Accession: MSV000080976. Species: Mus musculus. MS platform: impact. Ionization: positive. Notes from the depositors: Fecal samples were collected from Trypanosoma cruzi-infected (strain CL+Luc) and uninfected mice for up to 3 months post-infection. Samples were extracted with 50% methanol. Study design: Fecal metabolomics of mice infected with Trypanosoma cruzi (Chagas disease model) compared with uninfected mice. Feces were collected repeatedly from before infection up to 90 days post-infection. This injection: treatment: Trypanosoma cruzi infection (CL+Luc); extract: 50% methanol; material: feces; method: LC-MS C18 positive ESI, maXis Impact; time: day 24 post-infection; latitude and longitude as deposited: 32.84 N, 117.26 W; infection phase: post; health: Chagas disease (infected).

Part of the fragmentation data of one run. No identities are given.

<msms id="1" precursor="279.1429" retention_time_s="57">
<mz>235.1840 232.1129 182.0843 151.1281 147.1178 136.0805 123.0475 121.0906 120.0853 70.0713</mz>
<intensity>26 7 6 13 5 22 5 6 100 12</intensity>
</msms>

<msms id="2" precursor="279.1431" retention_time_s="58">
<mz>236.1882 235.1847 232.1151 219.1907 151.1267 136.0793 120.0847 103.0593 72.0867 70.0705</mz>
<intensity>10 73 11 9 26 33 100 10 18 22</intensity>
</msms>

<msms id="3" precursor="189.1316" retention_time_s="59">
<mz>170.0340 146.0643 132.1065 130.0902 128.0530 91.0599 87.1061 86.1017 84.0861</mz>
<intensity>5 23 13 14 8 7 6 100 19</intensity>
</msms>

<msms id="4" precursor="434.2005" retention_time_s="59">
<mz>416.1788 392.1815 374.1725 323.1588 306.1333 272.1465 257.2024 201.0733 169.1011 127.0913</mz>
<intensity>22 40 20 30 20 24 25 66 100 42</intensity>
</msms>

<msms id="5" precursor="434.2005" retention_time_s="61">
<mz>416.1801 392.1826 374.1703 323.1583 306.1332 272.1457 257.1997 201.0727 169.1014 127.0915</mz>
<intensity>24 45 17 31 21 27 32 82 100 32</intensity>
</msms>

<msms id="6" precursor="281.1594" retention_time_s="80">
<mz>165.0574 150.0816 147.0476 137.0840 136.0797 123.0486 119.0536 116.0748 91.0589 72.0863</mz>
<intensity>17 21 7 9 100 10 14 17 13 27</intensity>
</msms>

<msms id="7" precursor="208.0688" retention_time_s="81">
<mz>162.0594 148.0438 147.0681 146.0645 144.0488 129.0554 128.0542 118.0693 91.0587</mz>
<intensity>11 13 7 100 6 4 36 5 5</intensity>
</msms>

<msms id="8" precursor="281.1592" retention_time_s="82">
<mz>182.0852 165.0584 150.0817 137.0810 136.0803 123.0850 119.0543 116.0741 91.0598 72.0862</mz>
<intensity>9 21 28 8 100 11 17 15 19 23</intensity>
</msms>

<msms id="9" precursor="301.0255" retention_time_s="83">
<mz>223.0597 221.0628 219.0441 204.0362 186.0939 185.0862 108.0734 107.0628 86.1005 84.0864</mz>
<intensity>17 59 10 16 100 41 26 12 9 9</intensity>
</msms>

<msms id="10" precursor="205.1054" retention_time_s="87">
<mz>188.0762 159.0969 146.0647 144.0844 143.0764 142.0704 132.0851 130.0690 118.0695 115.0583</mz>
<intensity>15 17 100 43 40 20 30 17 73 11</intensity>
</msms>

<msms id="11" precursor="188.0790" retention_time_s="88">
<mz>170.0637 146.0639 144.0845 143.0773 142.0687 118.0698 117.0622 116.0656 115.0578 91.0590</mz>
<intensity>11 41 32 86 28 100 24 9 28 20</intensity>
</msms>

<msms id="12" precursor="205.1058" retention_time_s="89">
<mz>188.0745 170.0644 159.0960 146.0647 144.0847 143.0775 142.0695 132.0855 130.0698 118.0699</mz>
<intensity>17 18 17 91 41 41 21 33 16 100</intensity>
</msms>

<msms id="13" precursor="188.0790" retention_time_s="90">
<mz>170.0646 155.0649 146.0644 144.0852 143.0772 142.0691 118.0697 117.0631 115.0581 91.0592</mz>
<intensity>11 6 44 28 85 26 100 23 34 20</intensity>
</msms>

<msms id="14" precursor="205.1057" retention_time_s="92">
<mz>170.0644 159.0966 146.0646 144.0847 143.0771 142.0692 132.0855 130.0690 118.0698 115.0588</mz>
<intensity>18 16 97 43 48 28 32 19 100 22</intensity>
</msms>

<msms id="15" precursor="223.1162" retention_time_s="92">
<mz>221.0623 186.0926 185.0870 166.0928 134.0649 121.0892 120.0857 108.0727 107.0647 103.0576</mz>
<intensity>6 21 19 8 23 10 100 20 13 14</intensity>
</msms>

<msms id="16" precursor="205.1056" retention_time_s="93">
<mz>170.0641 159.0963 146.0646 144.0851 143.0771 142.0696 132.0852 130.0695 118.0698 115.0593</mz>
<intensity>18 15 90 45 45 25 28 19 100 17</intensity>
</msms>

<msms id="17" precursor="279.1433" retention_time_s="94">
<mz>185.9927 149.0307 137.0823 136.0805 123.0861 119.0545 116.0754 100.0797 91.0587 70.0717</mz>
<intensity>5 3 8 100 6 16 16 4 12 4</intensity>
</msms>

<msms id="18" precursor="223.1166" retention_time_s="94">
<mz>186.0921 185.0849 149.0600 134.0651 121.0901 121.0693 120.0851 108.0725 103.0576 84.0836</mz>
<intensity>16 16 10 34 8 12 100 11 13 8</intensity>
</msms>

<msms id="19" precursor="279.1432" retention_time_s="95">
<mz>137.0826 136.0800 123.0849 119.0535 118.0907 116.0746 110.0766 100.0812 91.0584 84.0876</mz>
<intensity>10 100 4 17 7 29 5 5 10 7</intensity>
</msms>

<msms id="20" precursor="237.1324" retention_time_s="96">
<mz>166.0901 149.0650 147.1190 144.0834 127.0920 121.0905 120.0854 107.0558</mz>
<intensity>9 6 7 10 5 14 100 20</intensity>
</msms>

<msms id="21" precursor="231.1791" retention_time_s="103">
<mz>159.0945 132.1039 116.0770 92.0630 86.1021 84.0894 72.0865 71.0755 70.0711 69.0768</mz>
<intensity>6 7 14 5 100 8 35 6 42 11</intensity>
</msms>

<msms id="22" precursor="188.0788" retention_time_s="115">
<mz>170.0637 146.0645 144.0844 143.0773 142.0688 119.0720 118.0696 117.0633 115.0590 91.0592</mz>
<intensity>10 34 30 92 30 7 100 20 40 23</intensity>
</msms>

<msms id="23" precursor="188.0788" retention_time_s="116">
<mz>170.0649 146.0643 144.0838 143.0775 142.0696 119.0718 118.0697 117.0629 115.0591 91.0590</mz>
<intensity>10 34 25 84 27 7 100 16 37 20</intensity>
</msms>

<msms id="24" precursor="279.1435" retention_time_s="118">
<mz>137.0826 136.0799 123.0831 120.0857 119.0536 118.0915 116.0751 100.0810 91.0593 70.0707</mz>
<intensity>7 100 12 6 16 8 26 11 16 4</intensity>
</msms>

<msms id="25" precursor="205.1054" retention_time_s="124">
<mz>188.0754 146.0643 144.0846 143.0769 142.0693 132.0853 130.0699 118.0698 117.0626 115.0590</mz>
<intensity>13 80 41 44 25 33 23 100 16 18</intensity>
</msms>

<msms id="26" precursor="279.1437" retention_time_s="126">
<mz>137.0834 136.0800 120.0852 119.0536 116.0755 91.0595 70.0704</mz>
<intensity>9 100 5 21 24 15 4</intensity>
</msms>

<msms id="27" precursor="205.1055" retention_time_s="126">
<mz>178.0534 146.0644 144.0853 143.0765 142.0697 132.0849 132.0478 130.0691 118.0694 115.0587</mz>
<intensity>19 80 37 41 17 31 22 14 100 21</intensity>
</msms>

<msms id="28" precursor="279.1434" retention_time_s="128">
<mz>137.0834 136.0802 120.0853 119.0534 116.0757 91.0585 70.0713</mz>
<intensity>7 100 6 19 29 17 4</intensity>
</msms>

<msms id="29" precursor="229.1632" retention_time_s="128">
<mz>130.0909 118.0821 116.0755 110.0749 86.1016 84.0867 72.0861 70.0714 69.0774</mz>
<intensity>5 4 100 6 54 5 11 36 4</intensity>
</msms>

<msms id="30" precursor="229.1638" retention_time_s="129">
<mz>121.0908 117.0759 116.0754 110.0755 87.1021 86.1018 72.0863 70.0706 69.0754</mz>
<intensity>3 6 100 3 5 68 8 38 6</intensity>
</msms>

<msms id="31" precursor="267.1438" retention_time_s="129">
<mz>250.1475 166.0896 158.1007 137.0641 130.0692 121.0882 120.0849 103.0603 91.0601 74.0648</mz>
<intensity>20 26 8 48 7 12 100 10 7 18</intensity>
</msms>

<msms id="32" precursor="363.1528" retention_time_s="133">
<mz>305.0981 304.0965 278.1170 260.1062 223.1595 150.0615 86.1022 86.0393 84.0859 84.0506</mz>
<intensity>11 100 33 34 6 6 8 9 6 10</intensity>
</msms>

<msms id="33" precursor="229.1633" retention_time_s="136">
<mz>117.0784 116.0754 86.1016 70.0714 69.0763</mz>
<intensity>5 100 60 26 7</intensity>
</msms>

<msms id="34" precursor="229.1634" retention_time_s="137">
<mz>117.0771 116.0755 86.1017 72.0872 70.0711 69.0765</mz>
<intensity>6 100 59 3 28 8</intensity>
</msms>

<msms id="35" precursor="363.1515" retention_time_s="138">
<mz>305.0978 304.0956 278.1171 261.1096 260.1058 232.1112 150.0609 140.0757 111.0604 86.0401</mz>
<intensity>14 100 39 5 27 8 5 6 5 17</intensity>
</msms>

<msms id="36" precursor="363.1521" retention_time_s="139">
<mz>305.0986 304.0957 279.1230 278.1165 260.1062 150.0617 140.0744 113.0760 110.0778 86.0403</mz>
<intensity>8 100 6 36 24 7 8 7 10 11</intensity>
</msms>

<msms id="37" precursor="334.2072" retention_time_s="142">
<mz>175.1110 173.0969 170.0656 159.0959 144.0853 132.1067 132.0850 130.0906 102.0597 86.1021</mz>
<intensity>24 19 13 50 30 25 21 100 29 40</intensity>
</msms>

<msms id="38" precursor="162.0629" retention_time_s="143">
<mz>162.0594 155.0659 145.0520 144.0858 144.0492 143.0792 117.0743 116.0544 115.0569 89.0447</mz>
<intensity>65 5 8 35 100 14 8 25 5 12</intensity>
</msms>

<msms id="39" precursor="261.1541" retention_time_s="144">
<mz>170.0652 159.0979 144.0851 142.0548 130.0531 120.0845 86.1014 84.0857 84.0491 70.0714</mz>
<intensity>34 29 27 25 21 20 86 26 100 40</intensity>
</msms>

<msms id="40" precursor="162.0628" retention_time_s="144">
<mz>162.0590 145.0879 145.0499 144.0854 144.0491 143.0768 117.0613 116.0540 115.0597 89.0437</mz>
<intensity>51 6 8 48 100 13 7 22 17 17</intensity>
</msms>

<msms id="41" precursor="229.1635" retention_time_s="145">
<mz>117.0779 116.0754 86.1015 72.0867 70.0708 69.0757</mz>
<intensity>4 100 51 13 30 4</intensity>
</msms>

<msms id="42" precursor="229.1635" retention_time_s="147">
<mz>117.0775 116.0750 86.1018 72.0863 70.0706</mz>
<intensity>5 100 61 14 32</intensity>
</msms>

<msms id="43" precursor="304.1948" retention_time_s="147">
<mz>145.1019 132.1067 125.0630 115.0786 110.0716 101.0790 100.0807 86.1014 85.0345 74.0658</mz>
<intensity>81 38 33 19 18 20 100 52 29 36</intensity>
</msms>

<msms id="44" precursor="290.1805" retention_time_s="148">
<mz>189.1274 147.1155 143.1226 132.1060 131.0863 120.0856 107.0539 86.1008 84.0865 74.0663</mz>
<intensity>33 17 37 100 19 35 67 34 21 31</intensity>
</msms>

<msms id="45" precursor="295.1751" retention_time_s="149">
<mz>182.0830 165.0595 137.0640 136.0805 123.0477 120.0853 110.0761 107.0522 86.1019 84.0853</mz>
<intensity>12 27 17 50 12 30 11 15 100 14</intensity>
</msms>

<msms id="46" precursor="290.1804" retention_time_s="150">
<mz>180.9977 162.9879 147.1182 143.1224 132.1072 120.0871 107.0540 86.1019 84.0865 74.0663</mz>
<intensity>31 34 13 31 18 27 100 33 16 14</intensity>
</msms>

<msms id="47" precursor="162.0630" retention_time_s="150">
<mz>145.0516 144.0487 116.0533 89.0432</mz>
<intensity>8 100 23 20</intensity>
</msms>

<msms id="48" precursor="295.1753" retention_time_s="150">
<mz>182.0846 165.0587 147.1170 147.0486 136.0805 129.1063 123.0493 120.0856 86.1019 84.0857</mz>
<intensity>15 30 8 8 51 8 10 24 100 10</intensity>
</msms>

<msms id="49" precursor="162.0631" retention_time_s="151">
<mz>162.0596 145.0500 144.0492 116.0540 89.0442</mz>
<intensity>46 9 100 20 13</intensity>
</msms>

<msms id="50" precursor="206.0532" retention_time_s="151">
<mz>179.0579 178.0540 160.0434 133.0528 132.0488 120.0861 107.0528 105.0397 104.0547 103.0600</mz>
<intensity>6 100 17 6 92 9 3 3 7 6</intensity>
</msms>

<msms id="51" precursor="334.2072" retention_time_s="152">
<mz>233.1530 175.1124 173.0968 157.1018 132.1060 130.0911 112.0803 102.0599 86.1016 74.0657</mz>
<intensity>20 33 20 12 22 100 12 25 29 14</intensity>
</msms>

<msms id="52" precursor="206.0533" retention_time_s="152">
<mz>179.0584 178.0542 160.0439 133.0537 132.0484 120.0850 104.0554 103.0591 84.0866</mz>
<intensity>6 100 20 5 88 5 8 4 3</intensity>
</msms>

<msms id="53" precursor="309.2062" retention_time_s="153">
<mz>309.2036 267.1937 266.1899 265.2148 264.2101 262.1949 221.1684 220.1848 138.1148 137.1119</mz>
<intensity>31 8 34 14 66 13 42 12 10 100</intensity>
</msms>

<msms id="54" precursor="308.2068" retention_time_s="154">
<mz>266.1893 265.2132 264.2102 262.1953 222.1982 222.1727 221.1686 220.1837 138.1148 137.1117</mz>
<intensity>38 11 63 16 6 6 37 11 8 100</intensity>
</msms>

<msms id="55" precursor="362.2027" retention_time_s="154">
<mz>245.0375 243.1382 203.1063 197.1325 168.0695 159.0816 140.0748 110.0770 102.0580 86.1009</mz>
<intensity>24 34 100 31 25 25 69 24 23 58</intensity>
</msms>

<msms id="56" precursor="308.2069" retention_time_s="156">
<mz>266.1903 265.2106 264.2099 262.1959 221.1691 137.1119 130.0913 110.0760 86.1023 84.0860</mz>
<intensity>34 12 57 12 32 100 9 14 11 9</intensity>
</msms>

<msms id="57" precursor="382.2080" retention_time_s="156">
<mz>245.0372 189.0920 182.0838 173.1327 166.0924 136.0799 128.1125 126.0592 120.0852 74.0656</mz>
<intensity>18 21 12 100 13 23 18 12 25 10</intensity>
</msms>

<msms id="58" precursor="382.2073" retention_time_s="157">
<mz>245.0365 227.0254 189.0910 182.0853 173.1329 166.0919 162.0594 136.0799 128.1109 120.0855</mz>
<intensity>32 16 26 19 100 22 17 30 17 56</intensity>
</msms>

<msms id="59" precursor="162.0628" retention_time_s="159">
<mz>162.0595 145.0537 144.0496 134.0647 133.0571 117.0590 116.0541 107.0539 106.0698 89.0434</mz>
<intensity>51 8 71 41 6 12 100 14 6 43</intensity>
</msms>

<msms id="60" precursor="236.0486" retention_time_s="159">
<mz>178.0552 163.0620 162.0594 161.0524 148.0493 147.0481 144.0487 134.0644 119.0546 116.0543</mz>
<intensity>13 12 100 28 14 74 18 15 27 13</intensity>
</msms>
